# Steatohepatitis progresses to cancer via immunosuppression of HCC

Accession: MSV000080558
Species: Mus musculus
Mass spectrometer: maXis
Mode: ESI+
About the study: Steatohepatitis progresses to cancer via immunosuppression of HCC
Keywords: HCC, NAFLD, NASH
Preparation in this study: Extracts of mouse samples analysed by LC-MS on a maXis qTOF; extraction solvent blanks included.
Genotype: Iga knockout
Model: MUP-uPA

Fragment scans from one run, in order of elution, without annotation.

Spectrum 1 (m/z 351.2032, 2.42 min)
86.093 20
90.053 5
101.067 4
110.069 5
116.069 10
120.078 7
123.053 100
124.057 5
129.102 3
132.102 6
136.075 7
147.080 4
187.104 4
208.143 10
221.091 4
229.153 6
235.110 7
236.138 46
237.140 8
244.162 5
261.155 6
351.205 51

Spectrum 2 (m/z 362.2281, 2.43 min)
86.094 60
116.068 32
120.078 35
136.075 20
141.101 16
143.115 13
169.094 15
173.127 13
175.115 13
185.165 27
213.158 30
215.123 15
215.141 15
217.135 17
245.129 26
247.111 33
247.138 14
263.139 20
326.712 44
327.215 17
360.194 54
362.229 100

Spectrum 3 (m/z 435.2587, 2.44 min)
86.093 28
120.078 7
129.102 3
173.128 7
185.164 51
186.170 5
199.107 10
201.123 6
204.134 10
213.159 46
214.162 4
227.103 10
233.149 6
263.138 10
318.175 8
329.183 100
329.683 29
330.189 6
432.747 4
433.249 7
433.728 4
435.262 16

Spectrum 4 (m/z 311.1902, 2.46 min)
86.093 48
87.098 3
110.070 19
120.080 5
129.102 3
138.064 4
157.133 100
158.136 9
162.102 6
166.060 10
181.109 9
185.127 43
186.131 6
207.123 15
209.105 9
219.129 5
227.113 3
235.118 46
236.123 4
276.173 3
306.159 10
311.193 6

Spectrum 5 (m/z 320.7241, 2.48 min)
84.078 14
86.093 60
104.052 10
116.067 20
120.078 38
129.100 79
143.116 100
147.110 36
157.096 39
166.084 52
171.111 55
172.116 13
177.101 11
199.180 11
217.137 21
226.152 16
227.175 11
244.164 87
245.162 10
285.208 12
319.174 10
320.725 15

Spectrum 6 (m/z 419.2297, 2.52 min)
86.094 40
102.053 8
120.079 37
129.101 22
143.116 22
155.082 7
157.103 8
169.134 15
171.111 9
175.112 13
185.164 7
187.142 6
197.126 18
203.137 9
217.133 13
228.132 8
243.132 9
245.129 13
272.161 24
286.141 9
417.229 24
419.230 100

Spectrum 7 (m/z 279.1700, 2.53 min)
84.078 6
86.094 100
87.097 5
88.018 3
120.079 16
138.052 3
150.054 2
166.046 5
166.086 16
167.090 3
178.085 2
197.132 4
205.079 2
213.130 3
232.097 6
233.092 3
233.164 4
256.110 2
262.132 2
263.999 2
269.159 2
279.171 87

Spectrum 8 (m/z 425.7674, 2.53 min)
86.094 10
110.070 15
129.103 5
136.075 10
147.077 4
157.133 4
173.130 4
175.119 5
178.133 4
213.123 6
215.137 5
217.116 4
223.156 6
229.155 22
242.146 4
243.139 4
314.169 4
423.180 5
423.225 5
423.254 6
424.217 6
425.766 100

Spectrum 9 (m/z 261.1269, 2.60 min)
86.094 15
102.035 28
104.025 5
120.079 17
122.022 4
132.101 12
133.106 4
147.111 4
148.037 4
158.119 4
169.134 3
172.078 11
175.092 3
175.123 3
215.120 13
216.108 3
217.191 3
233.157 3
241.077 3
248.105 4
258.162 4
261.127 100

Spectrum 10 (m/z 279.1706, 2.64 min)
86.093 17
87.098 2
120.079 100
121.083 8
132.099 2
166.087 3
233.166 4
264.161 3
279.171 69

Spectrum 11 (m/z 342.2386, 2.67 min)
84.043 6
84.079 5
86.093 36
110.070 5
120.066 5
120.079 6
129.100 7
130.085 11
136.077 8
147.109 5
173.127 9
183.111 5
183.148 11
185.167 6
187.142 6
211.145 13
213.160 5
229.155 100
230.158 10
340.211 5
340.707 6
342.239 69

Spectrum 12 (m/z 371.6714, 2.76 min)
84.042 20
86.093 100
110.070 60
116.067 16
120.078 50
121.041 19
132.100 46
136.073 26
143.115 19
153.065 50
157.136 31
170.094 25
185.129 17
198.084 41
212.100 18
215.137 30
217.136 48
243.138 44
245.132 20
273.136 25
358.213 20
371.668 29

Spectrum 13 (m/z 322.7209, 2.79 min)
75.051 3
84.078 5
86.093 35
87.097 3
120.080 4
129.099 6
130.085 5
136.073 5
143.116 100
144.121 6
147.111 16
164.071 7
171.111 31
172.117 3
182.079 26
187.143 9
197.129 4
215.136 4
260.198 8
294.206 3
313.717 3
322.719 14

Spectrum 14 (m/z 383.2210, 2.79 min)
84.077 9
86.093 19
104.050 46
110.071 6
120.079 34
121.083 7
129.098 16
130.084 8
147.112 16
149.073 15
214.154 9
215.135 6
233.164 8
242.154 10
243.076 6
246.181 8
260.107 24
261.157 10
299.690 14
374.711 7
381.204 10
383.220 100

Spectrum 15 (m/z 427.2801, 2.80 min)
86.094 100
120.079 30
129.101 27
136.072 18
185.164 70
186.126 18
187.108 33
196.110 12
197.129 10
213.123 12
213.159 47
215.135 11
217.150 13
229.116 9
229.153 31
230.161 9
244.130 12
283.140 15
300.163 18
321.202 10
425.267 13
427.279 90

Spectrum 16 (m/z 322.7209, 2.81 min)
75.053 4
84.078 6
86.094 35
87.095 3
129.101 5
130.083 8
143.116 100
144.119 8
147.113 16
148.117 4
164.069 6
171.111 42
172.115 5
182.080 18
187.144 17
197.126 5
215.139 8
260.198 11
284.194 4
294.211 3
310.211 3
322.721 14

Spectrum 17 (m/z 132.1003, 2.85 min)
86.094 100
90.053 7
116.065 9
132.100 58

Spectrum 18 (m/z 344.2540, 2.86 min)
84.042 5
86.094 60
102.053 6
110.068 5
116.071 5
118.083 9
120.079 8
129.100 7
163.074 5
183.148 13
185.165 50
199.180 32
211.144 8
213.160 100
214.162 11
227.174 47
229.156 9
231.169 12
245.184 15
342.176 7
342.237 35
344.256 53

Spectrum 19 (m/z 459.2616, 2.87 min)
86.092 83
116.068 49
120.078 52
153.065 31
169.134 55
185.163 21
200.140 29
201.122 26
213.159 22
215.136 70
217.136 100
228.133 27
229.063 31
229.117 27
229.154 33
245.132 60
344.199 61
456.283 34
456.487 24
457.204 22
457.262 61
459.267 89

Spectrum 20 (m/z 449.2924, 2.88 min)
86.093 52
120.079 100
121.083 10
129.100 59
130.063 11
136.076 23
143.118 31
147.117 11
159.092 15
183.148 43
187.103 12
201.122 15
211.144 16
228.169 30
229.154 30
281.111 32
340.234 13
389.763 16
446.751 18
447.193 11
447.246 17
449.290 57

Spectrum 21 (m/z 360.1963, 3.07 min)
86.093 60
102.051 12
116.073 10
120.079 25
129.101 12
132.100 31
136.073 24
187.145 10
199.145 14
199.181 12
201.129 12
211.108 11
217.129 10
223.154 10
228.144 15
229.108 18
229.154 100
230.158 30
243.119 11
353.159 12
358.182 10
360.198 80

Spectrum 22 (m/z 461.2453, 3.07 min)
86.093 31
104.052 9
120.079 30
129.101 9
136.074 9
141.103 7
157.097 23
173.130 7
185.128 7
201.124 10
205.100 18
215.135 6
229.154 100
230.159 11
231.171 7
233.093 7
263.139 15
428.257 7
458.279 6
458.774 11
459.267 10
461.241 45

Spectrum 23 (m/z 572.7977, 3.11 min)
86.093 59
129.099 21
136.074 16
155.077 12
173.127 11
183.149 13
187.104 11
189.123 32
201.121 13
202.083 16
217.136 11
228.135 10
230.078 15
243.108 13
243.138 13
478.737 18
535.282 34
535.782 16
569.305 10
570.279 18
570.813 13
572.800 100

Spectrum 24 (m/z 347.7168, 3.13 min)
86.094 100
87.097 6
110.069 24
120.081 4
129.102 3
132.100 77
138.065 5
178.133 19
203.138 16
204.142 3
209.102 3
223.155 26
224.159 7
233.154 4
247.151 3
251.150 45
252.151 7
282.170 28
292.208 4
302.160 6
313.181 3
344.171 8

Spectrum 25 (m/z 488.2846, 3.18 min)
86.094 97
120.078 80
129.101 30
136.074 22
156.077 21
159.089 35
171.114 14
185.163 16
199.177 36
204.134 22
209.093 27
227.175 44
229.159 18
263.138 15
357.187 16
372.190 25
376.174 19
403.219 16
485.297 21
486.285 61
486.756 33
488.286 100

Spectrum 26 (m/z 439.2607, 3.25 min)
86.093 78
116.068 24
120.079 40
129.100 58
132.098 29
159.094 33
175.119 26
201.123 36
207.111 100
211.142 32
213.154 26
215.137 41
217.137 36
229.140 24
235.107 56
326.207 48
326.241 27
339.157 25
381.216 32
429.724 24
437.755 29
439.260 51

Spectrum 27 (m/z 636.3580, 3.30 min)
86.093 31
116.069 22
120.079 13
129.104 13
132.100 13
136.074 28
137.076 11
185.166 44
213.159 60
214.165 13
215.139 12
228.135 10
247.109 22
265.118 12
295.157 12
342.200 29
633.320 14
633.363 13
633.819 13
633.872 13
634.352 29
636.358 100

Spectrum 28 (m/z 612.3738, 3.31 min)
84.079 11
86.094 47
120.078 14
136.073 18
172.069 15
185.164 22
211.144 11
212.105 44
213.158 30
229.154 41
285.155 18
302.136 15
314.180 16
325.189 19
384.225 20
506.292 62
506.803 44
609.316 17
610.302 12
610.638 11
610.831 13
612.370 100

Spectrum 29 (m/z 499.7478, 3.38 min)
86.094 28
120.079 21
136.074 33
143.116 12
147.112 11
201.123 79
202.127 9
215.137 13
217.084 10
229.117 41
229.156 100
263.140 8
270.178 9
278.151 8
490.744 27
491.238 9
491.736 10
497.225 8
497.265 11
497.784 9
498.223 8
499.753 35

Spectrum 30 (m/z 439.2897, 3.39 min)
86.094 55
116.067 68
120.078 24
129.100 16
132.101 12
136.071 10
159.086 14
166.086 12
183.148 48
187.147 25
200.126 34
201.127 12
211.145 68
212.146 21
215.139 39
228.124 27
229.153 35
268.113 10
324.226 32
326.209 15
327.191 80
439.292 100

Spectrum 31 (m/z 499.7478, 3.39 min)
86.094 66
104.053 14
120.079 26
130.085 21
136.074 48
147.113 16
159.089 19
171.109 20
201.124 100
215.139 21
229.120 36
229.155 71
230.157 13
251.111 17
270.176 23
278.154 20
380.143 19
490.745 23
491.240 28
497.278 20
498.244 12
499.742 25

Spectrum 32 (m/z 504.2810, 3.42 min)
86.094 100
110.069 17
120.078 50
127.086 17
129.099 42
132.076 24
136.075 23
159.091 98
160.094 29
170.060 24
173.130 32
185.124 18
201.099 17
229.154 62
246.154 18
301.157 40
318.183 63
345.159 22
373.185 31
486.247 21
501.777 28
502.277 18

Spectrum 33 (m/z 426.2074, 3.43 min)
86.094 8
110.068 3
116.069 5
120.079 6
121.083 5
129.098 3
152.103 3
168.100 3
180.101 100
181.059 3
181.105 9
199.178 3
215.139 3
223.152 3
245.188 3
257.138 3
265.104 4
281.124 3
305.187 37
357.182 3
371.268 5
424.184 25

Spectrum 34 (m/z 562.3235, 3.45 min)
86.093 33
104.050 10
110.069 13
120.078 37
129.102 8
136.074 9
157.094 10
159.087 14
173.127 8
185.091 13
201.121 14
213.156 12
215.118 8
215.137 8
217.134 14
229.119 16
332.162 9
415.259 20
559.811 8
560.255 15
560.314 10
562.321 100

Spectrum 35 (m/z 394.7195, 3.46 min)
85.009 17
86.093 60
116.071 26
120.077 100
129.100 26
146.093 24
203.116 27
227.174 24
231.110 19
242.150 23
257.124 23
259.176 20
261.161 19
272.163 22
286.125 18
307.667 28
330.688 17
370.207 18
371.219 17
392.191 17
393.112 20
393.189 28

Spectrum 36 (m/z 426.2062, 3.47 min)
86.093 24
110.068 6
120.079 17
123.078 6
132.102 5
180.101 100
181.104 11
185.129 4
198.133 4
223.143 5
265.232 5
272.170 5
291.195 5
296.125 4
305.187 28
306.189 14
327.125 5
334.149 4
353.241 6
371.265 13
389.264 7
424.177 9

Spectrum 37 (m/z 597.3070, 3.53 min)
86.093 100
110.068 60
118.084 83
120.078 59
127.086 43
129.100 37
136.074 76
143.117 69
159.093 98
171.112 43
193.082 63
201.122 38
221.099 35
284.198 37
435.206 37
463.216 40
476.290 42
538.769 71
539.268 47
594.313 76
595.298 73
595.612 43

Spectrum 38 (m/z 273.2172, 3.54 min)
86.094 95
116.068 8
128.106 16
131.114 10
160.132 66
161.135 8
168.138 27
170.037 12
189.133 8
190.100 8
194.119 13
196.011 8
199.180 23
214.147 8
228.074 11
237.157 24
238.155 8
240.160 8
255.171 71
270.160 10
271.179 10
273.219 100

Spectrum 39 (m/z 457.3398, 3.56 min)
86.093 76
87.096 7
120.079 23
129.099 10
132.100 15
185.161 9
199.182 27
211.140 8
213.162 16
215.139 24
227.175 37
229.156 10
231.168 35
245.183 64
257.182 8
326.241 15
340.260 23
455.161 8
455.230 9
455.273 13
455.320 28
457.340 100

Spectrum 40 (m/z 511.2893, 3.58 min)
86.093 32
110.069 15
120.078 78
129.100 20
130.087 18
171.147 81
173.131 13
199.145 100
213.123 21
215.139 22
219.146 16
233.167 17
280.171 15
346.219 12
359.196 25
412.221 13
416.217 39
455.346 12
508.258 19
508.376 17
509.269 22
511.290 81

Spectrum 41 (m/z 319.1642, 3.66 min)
86.093 28
98.076 20
99.078 19
120.082 30
135.116 20
148.076 37
149.078 29
166.085 76
194.082 72
218.128 22
250.194 21
258.107 23
273.164 25
285.189 20
290.097 22
291.170 30
299.203 34
301.162 44
302.154 31
317.156 20
317.210 33
319.167 100

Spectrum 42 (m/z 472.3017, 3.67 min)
86.093 100
116.072 33
120.079 64
129.100 26
174.126 20
184.106 29
184.149 21
187.095 21
212.104 68
233.166 67
244.174 25
260.198 19
261.159 30
285.130 19
286.166 24
325.186 35
333.146 17
356.231 21
392.176 18
469.340 19
470.256 23
472.307 100

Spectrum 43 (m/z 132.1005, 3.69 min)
78.993 8
80.092 11
86.093 100
99.984 8
101.916 4
113.961 6
122.022 6
132.100 76

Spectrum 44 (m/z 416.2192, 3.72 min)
86.094 12
116.066 15
126.089 54
129.100 19
144.083 24
154.084 100
155.082 18
189.127 23
191.133 12
216.104 13
227.183 14
257.146 14
258.145 14
273.161 20
301.157 60
302.165 14
338.672 13
403.175 16
413.979 15
414.235 21
414.303 13
416.220 71

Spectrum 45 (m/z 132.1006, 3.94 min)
86.094 100
87.098 13
90.053 5
104.005 7
132.101 74

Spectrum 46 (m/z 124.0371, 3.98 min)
113.961 3
124.036 100

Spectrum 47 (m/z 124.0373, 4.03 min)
78.033 6
80.046 4
84.957 10
97.040 5
113.957 4
116.969 4
124.036 100

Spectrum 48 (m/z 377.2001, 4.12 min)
84.079 18
86.092 16
99.079 19
131.074 13
149.133 12
151.108 36
163.109 13
171.101 22
179.141 46
185.098 16
189.116 15
203.140 13
215.141 13
245.144 27
277.215 100
295.228 53
310.831 13
340.227 14
342.027 14
357.178 14
371.208 13
375.256 16

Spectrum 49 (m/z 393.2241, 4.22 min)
86.095 10
121.035 7
136.114 7
147.115 9
171.109 11
173.792 7
183.117 8
185.139 6
217.085 6
249.088 7
257.207 7
259.139 9
334.197 8
334.770 8
355.254 11
373.249 9
373.279 8
375.216 12
387.231 12
391.173 8
391.209 15
393.223 100

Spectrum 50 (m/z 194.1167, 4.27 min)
129.026 13
133.097 11
135.039 20
136.035 10
161.062 6
175.118 8
175.968 5
176.080 6
177.102 11
177.952 6
180.122 8
187.974 13
189.040 7
194.119 100

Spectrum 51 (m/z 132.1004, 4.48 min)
84.010 4
86.093 93
88.009 3
90.051 4
113.962 5
132.100 100

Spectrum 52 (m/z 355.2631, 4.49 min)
118.071 5
119.083 8
129.069 5
130.061 10
133.100 5
157.098 7
159.113 5
160.119 5
170.126 7
181.124 5
191.104 5
199.081 10
211.146 6
213.165 10
221.145 5
245.152 9
250.150 6
298.113 6
312.674 6
353.191 7
353.250 11
355.266 100

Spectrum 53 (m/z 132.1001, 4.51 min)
86.093 55
113.961 6
132.100 100

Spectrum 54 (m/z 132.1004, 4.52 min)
86.093 44
90.970 6
112.987 8
132.101 100

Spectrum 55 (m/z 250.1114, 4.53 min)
134.044 11
146.103 4
155.023 3
163.108 3
165.027 3
180.115 4
182.048 57
183.055 3
193.084 3
202.102 3
203.141 29
204.105 3
204.145 8
205.149 3
206.114 4
219.099 4
232.118 4
232.137 3
234.109 4
235.141 5
241.126 4
250.113 100

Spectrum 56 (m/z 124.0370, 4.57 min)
107.077 4
124.038 100

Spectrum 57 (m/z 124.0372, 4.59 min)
84.957 9
120.974 4
124.038 100

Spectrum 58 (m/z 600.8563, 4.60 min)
86.095 33
129.100 13
141.066 14
166.063 11
185.130 18
187.071 30
229.153 17
244.091 24
299.131 13
329.186 13
330.182 11
355.243 12
357.182 19
391.235 15
428.215 13
541.291 12
547.318 17
597.374 16
598.272 15
598.318 13
599.287 13
600.854 100

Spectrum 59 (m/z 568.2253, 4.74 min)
86.097 3
373.276 3
393.210 18
394.218 8
411.221 36
412.229 9
413.225 3
415.212 3
429.232 32
430.231 4
447.240 25
448.244 6
465.250 6
466.253 3
509.194 8
510.187 3
527.199 78
528.205 21
529.199 7
545.208 100
546.214 24
547.201 5

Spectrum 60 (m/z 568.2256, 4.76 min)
199.149 3
355.264 6
393.209 22
394.214 5
411.219 47
412.226 8
429.232 32
430.232 8
431.234 3
447.242 25
448.245 4
465.257 8
491.177 6
509.188 8
510.188 5
527.200 55
528.204 13
529.195 4
530.194 2
545.211 100
546.210 20
547.203 8

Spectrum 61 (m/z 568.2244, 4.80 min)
86.094 2
393.209 16
394.215 5
411.221 30
412.225 7
413.223 2
429.231 20
430.236 9
447.239 15
448.246 5
465.250 5
466.255 3
491.176 5
509.188 6
510.190 2
527.198 54
528.199 20
529.210 4
545.209 100
546.210 23
547.212 6
563.222 3

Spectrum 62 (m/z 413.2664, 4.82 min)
129.088 7
130.081 7
137.098 5
146.106 5
161.093 5
165.090 5
172.078 5
201.091 5
203.113 7
204.178 6
209.063 7
220.111 6
258.152 5
271.100 6
279.243 5
346.179 6
359.208 6
373.273 7
375.226 5
410.711 6
411.730 6
413.266 100

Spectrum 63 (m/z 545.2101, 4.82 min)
132.984 17
213.159 19
226.109 16
231.088 17
241.195 19
249.182 19
316.113 22
355.269 64
373.275 40
393.213 38
409.202 16
411.214 41
429.237 33
429.297 30
442.480 17
446.442 18
465.220 18
527.194 71
528.201 38
542.264 27
543.167 51
545.211 100
